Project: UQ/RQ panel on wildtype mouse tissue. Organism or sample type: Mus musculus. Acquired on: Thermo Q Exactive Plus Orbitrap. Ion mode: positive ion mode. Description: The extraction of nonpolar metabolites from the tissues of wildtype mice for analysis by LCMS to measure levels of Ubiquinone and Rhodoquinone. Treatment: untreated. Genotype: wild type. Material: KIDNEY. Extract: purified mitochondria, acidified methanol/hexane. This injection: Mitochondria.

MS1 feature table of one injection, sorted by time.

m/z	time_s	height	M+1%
966.688	252	9.6e4	-
665.008	252	5.8e4	-
800.574	252	5.3e4	-
954.699	252	4.4e4	-
648.484	253	1.2e5	46
736.554	253	9.7e4	-
751.574	253	8.0e4	74
610.502	253	5.9e4	-
631.364	253	5.6e4	-
704.515	253	5.3e4	-
607.471	253	4.0e4	-
632.634	253	3.9e4	-
692.523	253	3.7e4	64
910.647	253	1.1e5	-
612.506	253	9.7e4	40
619.456	253	9.5e4	-
967.677	253	7.7e4	-
643.520	253	6.4e4	-
856.519	254	1.5e5	59
765.066	254	8.4e4	30
681.484	254	8.3e4	-
693.542	254	7.9e4	-
728.573	254	7.8e4	-
640.541	254	5.8e4	-
635.989	254	5.8e4	-
687.529	254	5.3e4	-
810.109	254	5.0e4	-
773.585	254	4.8e4	-
839.128	254	4.3e4	-
844.629	254	3.9e4	-
668.531	254	3.6e4	-
677.502	254	1.2e5	78
707.025	254	1.0e5	70
736.045	254	8.3e4	-
816.605	254	7.7e4	-
648.983	254	7.6e4	-
851.627	254	7.4e4	-
794.087	254	7.1e4	35
867.647	254	6.5e4	-
860.663	254	6.0e4	-
654.546	254	5.8e4	-
904.701	254	5.6e4	-
750.569	254	5.1e4	-
848.645	254	4.6e4	-
824.634	254	4.5e4	-
990.734	254	4.1e4	-
692.537	254	4.1e4	-
947.703	254	3.7e4	-
929.657	254	3.7e4	-
823.101	255	6.1e4	110
924.628	255	5.7e4	-
703.549	255	4.1e4	-
879.283	255	3.7e4	55
908.676	255	3.7e4	-
858.674	255	3.7e4	-
674.515	256	1.1e5	53
774.427	256	5.1e4	-
601.472	256	5.1e4	-
754.620	256	5.0e4	-
909.680	256	4.6e4	-
617.465	256	4.5e4	-
863.635	256	4.0e4	-
803.593	256	3.6e4	-
896.673	257	8.1e4	-
684.555	257	7.8e4	-
902.635	257	7.4e4	-
824.655	257	6.7e4	-
689.525	257	5.3e4	-
903.656	257	5.0e4	-
881.134	257	4.6e4	135
705.486	257	4.2e4	-
958.722	258	4.9e4	-
846.644	258	4.9e4	-
715.559	258	3.9e4	-
837.607	258	7.2e4	-
866.663	258	6.9e4	-
867.675	258	6.6e4	-
710.602	258	5.9e4	-
640.555	258	5.4e4	-
659.518	258	5.1e4	-
980.718	258	4.9e4	76
952.717	258	3.6e4	73
840.668	259	1.5e5	59
880.628	259	8.9e4	-
652.558	259	6.9e4	46
689.515	259	6.3e4	-
610.607	259	6.2e4	-
917.678	259	5.5e4	79
798.630	259	4.4e4	-
635.447	259	3.8e4	-
818.661	259	1.6e5	56
770.588	259	6.5e4	-
799.611	259	5.0e4	-
800.598	259	4.5e4	-
852.122	259	4.4e4	56
925.649	259	4.1e4	-
615.482	259	3.9e4	-
988.732	260	1.6e5	74
934.608	260	7.1e4	69
868.671	260	6.5e4	-
771.593	260	5.7e4	-
801.599	260	5.2e4	-
670.520	260	5.1e4	-
969.702	260	4.8e4	-
947.732	260	4.7e4	-
879.599	260	4.7e4	-
939.681	260	4.6e4	-
633.990	260	4.5e4	-
940.713	260	4.4e4	63
629.496	260	4.2e4	-
630.501	260	4.1e4	-
675.518	260	4.0e4	-
884.707	260	3.9e4	-
775.568	260	3.9e4	-
874.633	261	5.3e4	65
886.693	261	3.7e4	-
604.610	261	3.6e4	-
650.550	261	4.7e4	-
846.629	261	4.6e4	-
720.551	262	1.6e5	-
828.683	262	6.6e4	-
956.724	262	5.4e4	-
622.545	262	5.3e4	-
848.636	262	4.6e4	-
938.687	262	4.5e4	-
796.537	262	4.4e4	-
964.720	262	3.9e4	-
954.724	262	1.5e5	-
701.428	262	1.2e5	-
721.055	262	6.6e4	-
825.671	262	6.3e4	-
975.741	262	6.2e4	-
779.090	262	6.1e4	-
850.683	262	5.7e4	-
852.669	262	5.6e4	-
956.739	262	5.5e4	-
896.703	262	5.5e4	-
666.596	262	4.9e4	-
892.674	262	4.5e4	-
645.482	262	4.0e4	-
872.646	262	4.0e4	-
929.719	262	3.8e4	-
871.650	262	3.6e4	-
804.628	263	8.3e4	-
631.635	263	7.0e4	-
756.590	263	6.5e4	-
632.638	263	6.2e4	-
649.534	263	4.6e4	-
643.372	263	3.7e4	-
907.634	263	3.6e4	-
754.543	264	1.6e5	-
755.559	264	8.0e4	-
774.571	264	6.3e4	-
802.668	264	5.6e4	-
873.638	264	5.3e4	61
864.648	264	1.5e5	71
836.130	264	1.3e5	34
638.572	264	1.2e5	39
684.541	264	1.2e5	55
817.467	264	1.0e5	-
809.571	264	9.5e4	-
752.504	264	8.6e4	-
706.535	264	7.3e4	-
636.561	264	6.5e4	49
774.444	264	5.9e4	40
766.669	264	5.8e4	-
814.624	264	5.8e4	-
895.709	264	5.5e4	-
759.585	264	5.2e4	-
666.612	264	5.2e4	-
815.609	264	5.2e4	-
931.691	264	4.7e4	-
797.650	264	4.5e4	-
682.603	264	4.4e4	58
898.752	264	4.4e4	-
882.712	264	4.0e4	-
897.728	264	4.0e4	-
611.600	264	4.0e4	-
762.606	264	4.0e4	-
967.639	264	3.7e4	-
884.724	264	3.7e4	-
832.568	265	1.3e5	58
613.614	265	1.2e5	-
893.680	265	8.6e4	70
764.527	265	7.6e4	-
742.570	265	7.5e4	71
790.548	265	6.7e4	-
621.541	265	5.0e4	-
696.598	265	4.8e4	-
625.396	265	4.5e4	-
676.532	265	4.4e4	55
936.730	265	4.4e4	-
602.525	265	4.2e4	-
964.734	265	4.1e4	68
906.700	265	3.9e4	-
872.635	265	3.8e4	-
901.730	265	3.8e4	-
648.524	265	3.6e4	-
800.657	266	7.9e4	-
722.636	266	4.6e4	-
620.538	266	4.2e4	-
907.650	266	4.0e4	-
935.749	266	3.8e4	-
927.761	266	3.6e4	-
627.418	267	7.3e4	-
683.530	267	6.7e4	-
887.651	267	5.8e4	-
866.150	267	4.0e4	42
623.383	267	1.6e5	42
711.446	267	8.6e4	-
849.664	268	4.8e4	-
780.670	268	4.6e4	-
736.625	269	6.9e4	-
671.381	269	4.2e4	-
966.751	269	4.3e4	-
680.604	270	1.1e5	-
738.633	270	7.5e4	-
874.621	270	6.1e4	-
971.762	270	6.1e4	-
698.551	270	5.2e4	-
607.575	270	7.9e4	-
696.636	270	7.5e4	-
656.527	270	6.4e4	-
713.568	270	6.4e4	-
637.581	270	6.4e4	-
882.745	270	6.1e4	-
880.729	270	5.6e4	-
670.546	270	5.3e4	-
678.600	270	5.1e4	70
881.755	270	4.7e4	-
799.657	271	1.3e5	-
678.487	271	1.3e5	-
731.558	271	1.2e5	-
639.385	271	1.0e5	-
843.635	271	8.7e4	-
631.537	271	8.4e4	-
610.598	271	8.4e4	-
969.709	271	7.6e4	-
655.575	271	5.2e4	-
646.514	271	4.3e4	-
964.709	271	4.3e4	-
774.592	272	1.6e5	-
861.619	272	1.3e5	-
862.627	272	1.3e5	-
727.580	272	1.2e5	-
717.550	272	1.0e5	-
743.435	272	9.3e4	-
992.740	272	8.5e4	-
948.754	272	8.0e4	-
859.715	272	6.9e4	-
864.645	272	6.9e4	-
982.725	272	6.0e4	-
963.828	272	5.8e4	-
886.741	272	1.5e5	-
627.527	272	1.5e5	-
804.579	272	1.5e5	64
717.424	272	1.4e5	-
895.736	272	1.4e5	-
629.549	272	1.3e5	-
763.506	272	1.3e5	-
952.784	272	1.3e5	93
605.538	272	1.2e5	-
722.490	272	1.2e5	-
923.613	272	1.0e5	-
683.541	272	1.0e5	-
653.538	272	9.4e4	-
870.710	272	9.3e4	-
946.723	272	8.9e4	-
806.257	272	8.8e4	56
958.710	272	8.6e4	-
991.753	272	8.3e4	-
669.418	272	8.3e4	29
945.721	272	6.9e4	-
646.611	272	6.7e4	-
944.722	272	6.1e4	-
880.604	272	5.0e4	-
861.494	272	4.9e4	-
855.726	272	4.8e4	-
712.467	273	1.5e5	-
921.741	273	1.2e5	-
713.453	273	1.0e5	-
871.717	273	9.7e4	-
913.748	273	8.4e4	-
805.563	273	8.4e4	-
775.575	273	8.4e4	-
887.716	273	7.5e4	-
984.717	273	4.4e4	75
610.613	273	1.4e5	-
897.744	273	1.3e5	-
644.502	273	1.3e5	-
857.649	273	1.1e5	-
922.754	273	1.1e5	-
876.791	273	9.4e4	-
967.712	273	8.5e4	-
920.706	273	8.3e4	-
713.582	273	7.9e4	-
884.737	273	7.8e4	-
915.710	273	6.8e4	-
606.552	273	5.8e4	-
935.717	273	4.3e4	-
934.707	273	4.1e4	-
626.407	273	3.7e4	-
844.649	274	1.3e5	59
712.579	274	1.0e5	-
628.503	274	8.6e4	-
943.723	274	6.8e4	-
842.672	274	6.0e4	-
910.772	274	5.6e4	-
878.658	274	5.0e4	-
877.626	274	4.4e4	-
907.850	275	9.8e4	-
727.595	275	6.7e4	-
708.633	275	6.6e4	42
678.593	275	6.0e4	-
750.665	275	5.9e4	-
682.625	275	5.3e4	-
773.597	275	9.8e4	-
641.475	275	8.4e4	-
750.652	275	7.8e4	-
611.616	275	5.2e4	-
738.641	275	5.1e4	45
623.584	275	3.6e4	-
718.537	277	1.3e5	-
623.384	277	1.3e5	-
724.505	277	1.1e5	-
621.418	277	9.3e4	44
600.576	277	7.5e4	-
656.548	277	5.2e4	-
978.790	277	5.2e4	-
638.439	277	3.8e4	-
618.587	277	1.4e5	-
723.491	277	7.1e4	-
706.639	277	7.1e4	-
866.738	277	5.9e4	-
963.824	277	5.1e4	-
755.628	277	4.3e4	-
758.224	277	3.8e4	61
604.533	278	1.2e5	-
654.530	278	7.3e4	-
764.658	278	6.5e4	-
781.658	278	5.6e4	-
684.205	278	3.7e4	-
892.752	278	3.6e4	-
662.600	278	1.1e5	-
822.706	278	6.6e4	54
608.583	278	6.5e4	-
663.588	278	6.2e4	-
960.767	279	1.1e5	-
838.630	279	9.0e4	-
686.402	279	7.8e4	-
924.775	279	5.9e4	-
650.623	279	4.6e4	-
930.727	279	4.1e4	-
909.736	280	5.4e4	-
671.580	280	4.7e4	-
848.624	280	4.5e4	-
611.537	280	1.3e5	-
817.587	280	1.0e5	-
858.673	280	8.1e4	-
609.512	280	7.9e4	-
863.613	280	7.5e4	-
745.576	280	7.0e4	-
936.750	280	6.7e4	-
632.628	280	6.7e4	-
828.706	280	6.7e4	64
672.512	280	4.5e4	-
631.466	280	4.3e4	37
790.533	281	1.5e5	-
728.604	281	1.5e5	54
916.749	281	1.1e5	-
759.568	281	1.1e5	-
700.559	281	9.5e4	-
707.501	281	8.9e4	-
917.734	281	7.9e4	78
638.586	281	7.2e4	-
948.762	281	5.1e4	-
903.671	281	5.1e4	89
969.735	281	4.0e4	-
699.610	281	4.0e4	-
661.493	281	3.6e4	-
932.879	281	1.6e5	-
846.664	281	1.6e5	63
800.625	281	1.6e5	57
679.447	281	1.4e5	-
629.562	281	1.3e5	-
819.595	281	1.3e5	-
860.640	281	1.1e5	-
696.584	281	1.0e5	-
742.624	281	9.7e4	-
899.740	281	8.5e4	-
670.563	281	8.4e4	-
950.776	281	8.2e4	-
779.559	281	7.3e4	-
805.569	281	7.2e4	-
843.624	281	6.3e4	-
886.725	281	5.9e4	-
616.588	281	5.7e4	-
943.714	281	4.6e4	-
970.746	281	4.5e4	-
621.436	281	4.4e4	-
